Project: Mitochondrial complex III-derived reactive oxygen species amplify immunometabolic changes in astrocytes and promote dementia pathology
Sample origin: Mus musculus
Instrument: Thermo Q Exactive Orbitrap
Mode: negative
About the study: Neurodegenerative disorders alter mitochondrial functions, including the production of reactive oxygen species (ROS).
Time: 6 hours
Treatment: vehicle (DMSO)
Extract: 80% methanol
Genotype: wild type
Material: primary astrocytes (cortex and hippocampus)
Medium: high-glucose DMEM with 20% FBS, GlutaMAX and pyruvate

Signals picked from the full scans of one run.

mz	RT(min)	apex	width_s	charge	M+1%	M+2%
195.811	10.95	3.0e5	17	-	-	-
150.023	10.95	3.0e5	9	-	-	-
199.805	10.95	2.0e5	24	-	-	-
116.972	10.95	1.6e5	38	-	-	-
164.002	10.95	1.6e5	12	-	-	-
278.000	10.95	1.3e5	12	-	-	-
170.997	10.95	1.3e5	20	-	-	-
188.093	10.95	1.2e5	18	-	-	-
273.101	10.95	1.2e5	19	-	-	-
329.075	10.95	1.1e5	7	-	-	-
308.050	10.95	1.0e5	8	-	-	-
151.040	10.95	7.5e4	95	-	-	-
434.995	10.95	6.7e4	6	-	-	-
239.140	10.95	5.9e4	19	-	-	-
332.059	10.97	4.0e5	17	-	-	-
163.991	10.97	3.0e5	11	-	-	-
360.087	10.97	2.6e5	11	1	35	-
182.012	10.97	2.0e5	11	-	-	-
334.055	10.97	1.7e5	12	-	-	-
104.041	10.97	1.7e5	11	-	-	-
326.979	10.97	1.4e5	6	-	-	-
381.098	10.97	1.1e5	9	-	-	-
379.034	10.97	8.2e4	7	-	-	-
195.089	10.97	6.9e4	12	-	-	-
216.067	10.99	4.4e5	10	-	-	-
170.833	10.99	2.4e5	17	-	-	-
346.055	10.99	2.3e5	18	-	-	-
162.077	10.99	1.9e5	12	-	-	-
324.982	10.99	1.4e5	8	-	-	-
192.088	10.99	1.3e5	12	-	-	-
292.084	10.99	1.3e5	13	-	-	-
446.151	10.99	7.4e4	5	-	-	-
305.064	10.99	5.2e4	13	-	-	-
231.060	10.99	4.8e4	5	-	-	-
303.083	11.01	3.4e5	15	1	15	-
203.092	11.01	1.1e5	24	-	-	-
71.014	11.01	7.6e4	45	-	-	-
133.052	11.01	6.5e4	11	-	-	-
174.078	11.01	4.4e4	7	-	-	-
138.890	11.01	4.0e4	10	-	-	-
132.954	11.03	4.3e5	8	-	-	-
284.098	11.03	2.2e5	10	-	-	-
664.117	11.03	1.4e5	14	-	-	-
397.114	11.03	1.4e5	10	-	-	-
383.021	11.03	7.1e4	8	-	-	-
131.957	11.03	5.0e4	5	-	-	-
122.025	11.05	4.4e5	81	-	-	-
239.115	11.05	1.3e5	11	-	-	-
175.086	11.05	1.1e5	11	-	-	-
157.062	11.05	7.8e4	19	-	-	-
222.002	11.05	6.7e4	10	-	-	-
153.868	11.07	2.3e5	13	-	-	-
155.865	11.07	1.3e5	20	-	-	-
213.099	11.07	8.8e4	10	-	-	-
381.023	11.07	8.4e4	7	-	-	-
275.993	11.07	7.6e4	11	-	-	-
171.077	11.07	5.0e4	14	-	-	-
277.991	11.07	5.0e4	7	-	-	-
230.067	11.07	4.8e4	8	-	-	-
564.089	11.09	5.0e4	6	-	-	-
254.012	11.09	4.8e4	7	-	-	-
135.045	11.11	3.2e5	36	-	-	-
345.141	11.11	2.4e5	13	-	-	-
299.099	11.11	1.6e5	13	-	-	-
459.060	11.11	1.4e5	8	-	-	-
127.004	11.11	9.4e4	21	-	-	-
437.078	11.11	9.2e4	10	-	-	-
620.144	11.11	9.1e4	7	-	-	-
461.056	11.11	8.8e4	10	-	-	-
222.098	11.11	7.3e4	18	-	-	-
642.125	11.11	6.9e4	7	-	-	-
439.075	11.11	6.6e4	10	-	-	-
180.059	11.11	4.5e4	18	-	-	-
130.014	11.11	3.9e4	14	-	-	-
123.028	11.11	3.7e4	19	-	-	-
401.101	11.13	4.7e5	10	1	11	28
287.101	11.13	1.5e5	12	-	-	-
584.166	11.13	1.4e5	8	-	-	-
85.029	11.13	1.3e5	32	-	-	-
356.103	11.13	1.2e5	27	-	-	-
302.064	11.13	9.3e4	15	-	-	-
622.141	11.13	7.5e4	6	-	-	-
299.073	11.13	6.3e4	11	-	-	-
163.015	11.13	4.8e4	15	-	-	-
336.002	11.13	4.5e4	5	-	-	-
149.994	11.13	4.3e4	26	-	-	-
222.070	11.13	4.0e4	18	-	-	-
150.067	11.13	3.9e4	17	-	-	-
78.959	11.15	2.8e5	12	-	-	-
159.066	11.15	2.1e5	32	-	-	-
187.061	11.15	7.6e4	33	-	-	-
401.129	11.15	6.9e4	18	-	-	-
730.160	11.15	6.3e4	8	-	-	-
350.049	11.15	5.8e4	13	-	-	-
586.164	11.15	5.3e4	6	-	-	-
238.093	11.15	4.8e4	10	-	-	-
119.025	11.15	4.3e4	18	-	-	-
286.104	11.17	3.9e5	12	1	10	-
122.985	11.17	2.3e5	14	-	-	-
280.036	11.17	8.9e4	13	-	-	-
243.077	11.17	6.4e4	8	-	-	-
169.040	11.17	5.5e4	12	-	-	-
199.072	11.17	5.2e4	15	-	-	-
377.113	11.17	5.1e4	13	-	-	-
157.025	11.17	4.8e4	18	-	-	-
182.058	11.17	4.7e4	7	-	-	-
118.023	11.17	4.2e4	13	-	-	-
243.098	11.19	2.2e5	15	-	-	-
146.025	11.19	1.8e5	33	-	-	-
123.020	11.19	1.7e5	100	-	-	-
425.146	11.19	1.6e5	8	-	-	-
708.184	11.19	1.1e5	9	-	-	-
334.126	11.19	8.9e4	14	-	-	-
244.059	11.19	7.8e4	11	-	-	-
360.046	11.19	7.6e4	9	-	-	-
525.118	11.19	6.2e4	9	-	-	-
384.090	11.19	5.7e4	11	-	-	-
891.249	11.19	5.4e4	7	-	-	-
216.013	11.19	4.9e4	14	-	-	-
404.103	11.19	3.6e4	15	-	-	-
154.027	11.21	3.8e5	13	-	-	-
106.041	11.21	1.5e5	63	-	-	-
136.040	11.21	1.0e5	83	-	-	-
426.161	11.21	9.2e4	13	-	-	-
672.208	11.21	6.7e4	11	-	-	-
354.053	11.21	6.0e4	11	-	-	-
108.045	11.21	5.5e4	6	-	-	-
307.094	11.21	5.2e4	6	-	-	-
249.036	11.21	4.3e4	13	-	-	-
227.201	11.21	4.2e4	20	-	-	-
178.044	11.21	4.2e4	15	-	-	-
83.025	11.23	3.0e5	372	-	-	-
364.022	11.23	8.9e4	15	-	-	-
257.176	11.23	8.7e4	29	-	-	-
547.101	11.23	6.3e4	13	-	-	-
979.289	11.23	6.3e4	9	-	-	-
167.035	11.23	5.9e4	29	-	-	-
160.007	11.23	4.1e4	13	-	-	-
796.226	11.25	3.8e5	12	1	35	13
134.047	11.25	3.3e5	95	-	-	-
76.521	11.25	3.0e5	15	-	-	-
112.922	11.25	1.2e5	7	-	-	-
171.102	11.25	8.2e4	82	-	-	-
199.170	11.25	7.5e4	78	-	-	-
101.061	11.25	7.2e4	84	-	-	-
150.019	11.25	4.1e4	28	-	-	-
122.025	11.27	4.0e5	7	-	-	-
116.035	11.27	3.9e5	379	-	-	-
333.059	11.27	1.8e5	18	-	-	-
94.030	11.27	7.5e4	90	-	-	-
254.078	11.27	6.7e4	14	-	-	-
177.034	11.27	6.0e4	14	-	-	-
366.019	11.27	4.9e4	13	-	-	-
135.056	11.27	4.6e4	15	-	-	-
179.046	11.27	4.2e4	15	-	-	-
136.863	11.27	4.0e4	6	-	-	-
840.180	11.27	3.8e4	6	-	-	-
306.052	11.29	2.6e5	15	-	-	-
230.022	11.29	1.4e5	15	-	-	-
818.202	11.29	1.4e5	12	1	42	-
241.012	11.29	1.2e5	15	-	-	-
185.082	11.29	8.3e4	34	-	-	-
94.972	11.29	6.8e4	56	-	-	-
205.072	11.29	6.6e4	26	-	-	-
636.130	11.29	6.1e4	11	-	-	-
298.028	11.29	4.8e4	21	-	-	-
794.263	11.29	4.6e4	8	-	-	-
101.035	11.29	4.3e4	11	-	-	-
150.056	11.29	4.2e4	12	-	-	-
217.003	11.29	4.0e4	7	-	-	-
324.084	11.29	3.6e4	13	-	-	-
635.140	11.31	3.2e5	11	-	-	-
388.066	11.31	1.8e5	12	1	32	-
306.047	11.31	1.4e5	18	-	-	-
511.124	11.31	1.1e5	17	-	-	-
305.931	11.31	1.0e5	11	-	-	-
555.116	11.31	9.5e4	13	-	-	-
304.060	11.31	8.7e4	28	-	-	-
386.002	11.31	6.9e4	9	-	-	-
310.076	11.31	6.8e4	19	-	-	-
341.109	11.31	6.0e4	24	-	-	-
325.990	11.31	5.8e4	9	-	-	-
129.092	11.31	5.7e4	77	-	-	-
637.124	11.31	5.5e4	5	-	-	-
149.024	11.31	5.0e4	76	-	-	-
232.082	11.31	4.7e4	15	-	-	-
277.050	11.33	1.3e5	15	-	-	-
123.902	11.33	1.2e5	30	-	-	-
657.110	11.33	9.6e4	12	1	51	-
114.936	11.33	8.9e4	20	-	-	-
138.031	11.33	8.2e4	84	-	-	-
388.000	11.33	6.4e4	14	-	-	-
322.113	11.33	4.9e4	14	-	-	-
116.934	11.33	4.8e4	12	-	-	-
125.900	11.33	4.5e4	11	-	-	-
631.176	11.33	4.4e4	6	-	-	-
651.115	11.33	3.8e4	9	-	-	-
406.001	11.35	2.6e5	13	1	21	-
404.052	11.35	1.2e5	14	-	-	-
242.985	11.35	7.9e4	83	-	-	-
